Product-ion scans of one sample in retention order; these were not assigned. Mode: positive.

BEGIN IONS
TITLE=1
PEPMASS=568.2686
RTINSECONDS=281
277.179 100
137.059 61
351.216 43
325.162 29
469.262 24
293.180 23
399.112 23
189.124 22
425.156 22
510.248 22
207.129 22
371.140 22
480.219 20
409.242 20
506.259 20
513.251 20
203.179 19
221.082 19
251.165 19
421.205 19
278.182 19
367.209 19
354.998 19
106.052 18
276.866 18
364.206 18
113.061 18
211.130 18
END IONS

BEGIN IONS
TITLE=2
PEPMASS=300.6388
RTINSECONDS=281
253.134 100
244.131 79
221.073 55
235.122 45
262.146 33
295.242 32
129.987 30
228.106 30
207.081 30
124.111 30
246.122 30
131.083 29
254.199 29
105.069 28
150.005 28
208.107 28
196.079 28
246.916 27
273.140 27
181.080 27
106.073 27
157.103 26
185.079 26
189.078 26
283.217 26
END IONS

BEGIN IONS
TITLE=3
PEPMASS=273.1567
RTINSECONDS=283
244.131 100
210.096 67
262.155 65
233.135 64
253.131 64
157.060 60
91.049 59
119.086 59
166.073 59
195.096 59
156.062 58
226.119 58
235.127 58
154.982 57
203.113 57
216.115 57
202.062 56
123.041 55
149.017 55
172.999 55
176.094 55
185.082 55
207.118 55
147.114 54
114.993 54
190.070 54
194.091 54
END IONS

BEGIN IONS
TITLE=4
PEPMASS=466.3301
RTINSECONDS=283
337.252 100
412.283 93
319.240 55
158.081 49
209.133 46
413.287 41
227.143 37
199.148 35
338.256 34
213.162 23
255.176 21
175.146 20
229.157 20
227.181 19
295.242 18
171.116 17
173.131 16
295.197 15
225.164 15
243.170 14
145.099 13
201.164 13
211.150 13
228.146 13
131.085 13
159.117 12
237.165 12
241.192 11
END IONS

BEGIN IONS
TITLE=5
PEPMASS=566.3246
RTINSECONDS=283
184.073 100
185.075 19
277.180 14
351.214 11
353.234 6
125.001 6
150.040 6
281.107 5
295.160 5
111.041 5
297.064 5
307.152 5
329.203 5
409.250 5
308.918 5
383.261 5
372.103 5
392.145 5
488.291 5
563.317 4
103.037 4
215.061 4
282.190 4
127.073 4
247.082 4
278.185 4
431.201 4
519.215 4
END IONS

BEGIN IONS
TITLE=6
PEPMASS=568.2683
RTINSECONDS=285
277.180 100
184.073 91
351.214 76
431.176 28
278.183 23
364.210 22
249.186 19
260.047 17
507.308 15
390.826 14
383.236 13
389.203 12
95.089 12
106.046 12
352.209 12
566.263 11
93.070 11
241.162 11
216.953 11
303.118 11
367.862 11
436.790 11
451.195 11
198.135 10
133.095 10
379.156 10
435.207 10
97.065 10
END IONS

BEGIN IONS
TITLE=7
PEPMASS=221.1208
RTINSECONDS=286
149.023 100
158.969 45
97.989 34
121.024 28
122.957 23
140.006 20
140.963 19
176.972 19
133.063 18
142.082 18
107.070 17
139.005 17
176.002 17
93.030 16
193.039 16
121.066 14
194.991 14
152.955 13
123.122 13
182.054 12
174.132 11
151.161 7
141.016 5
END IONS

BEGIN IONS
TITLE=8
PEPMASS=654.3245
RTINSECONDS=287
493.231 100
179.042 34
162.018 24
247.151 22
463.143 19
207.108 18
579.265 18
135.077 17
355.138 17
310.908 16
181.081 16
272.115 16
390.213 16
406.931 16
219.134 15
333.203 15
423.246 15
494.235 15
262.081 15
347.216 15
438.865 15
477.181 15
115.081 15
132.987 14
383.203 14
408.217 14
486.907 14
297.136 14
END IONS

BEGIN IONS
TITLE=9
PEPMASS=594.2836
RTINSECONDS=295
303.194 100
377.232 84
285.182 34
409.260 33
378.241 20
353.147 18
304.199 18
161.132 14
410.260 14
346.111 14
205.018 14
161.096 13
173.132 13
169.009 13
241.152 13
527.117 13
135.118 13
151.072 13
163.070 13
286.186 13
365.227 13
139.075 12
407.211 12
446.236 12
220.934 12
392.148 12
591.303 12
101.072 12
END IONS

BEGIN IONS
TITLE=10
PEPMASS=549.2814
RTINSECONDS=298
547.205 100
123.080 95
184.070 87
300.142 80
360.007 77
447.301 72
262.097 71
305.893 69
507.380 66
547.298 66
251.124 62
384.853 62
251.093 60
386.291 60
358.109 58
388.857 58
171.023 57
207.095 57
395.233 56
471.178 56
377.231 55
161.092 53
107.965 52
223.093 52
303.191 52
91.053 51
104.102 51
115.956 49
END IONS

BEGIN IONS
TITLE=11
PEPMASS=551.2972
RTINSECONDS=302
549.264 100
233.109 86
161.016 74
413.011 74
249.154 73
408.196 73
338.838 72
145.105 69
235.093 66
291.119 66
493.206 66
239.144 65
275.160 64
418.355 63
202.050 62
221.115 62
161.124 61
374.349 61
278.202 59
293.047 58
321.210 58
548.247 58
309.166 57
133.097 56
219.137 56
295.153 56
490.263 55
505.002 55
END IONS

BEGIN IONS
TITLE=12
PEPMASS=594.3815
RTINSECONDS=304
305.211 100
132.106 95
99.044 90
381.176 86
105.106 83
362.136 81
226.118 79
414.112 78
178.107 75
295.099 75
364.887 74
107.969 73
303.194 71
452.303 71
407.943 70
104.105 69
295.157 69
370.865 69
175.039 66
411.682 66
375.147 65
407.208 64
384.147 61
464.245 61
287.192 60
416.339 60
459.032 60
120.992 58
END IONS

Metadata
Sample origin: Acropora yongei
Instrument: maXis
Study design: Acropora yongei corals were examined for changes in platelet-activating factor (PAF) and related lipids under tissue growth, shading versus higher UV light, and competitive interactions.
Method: C18 UPLC, positive ESI, maXis Q-TOF
Material: coral tissue extract
Extract: 70% methanol
Project: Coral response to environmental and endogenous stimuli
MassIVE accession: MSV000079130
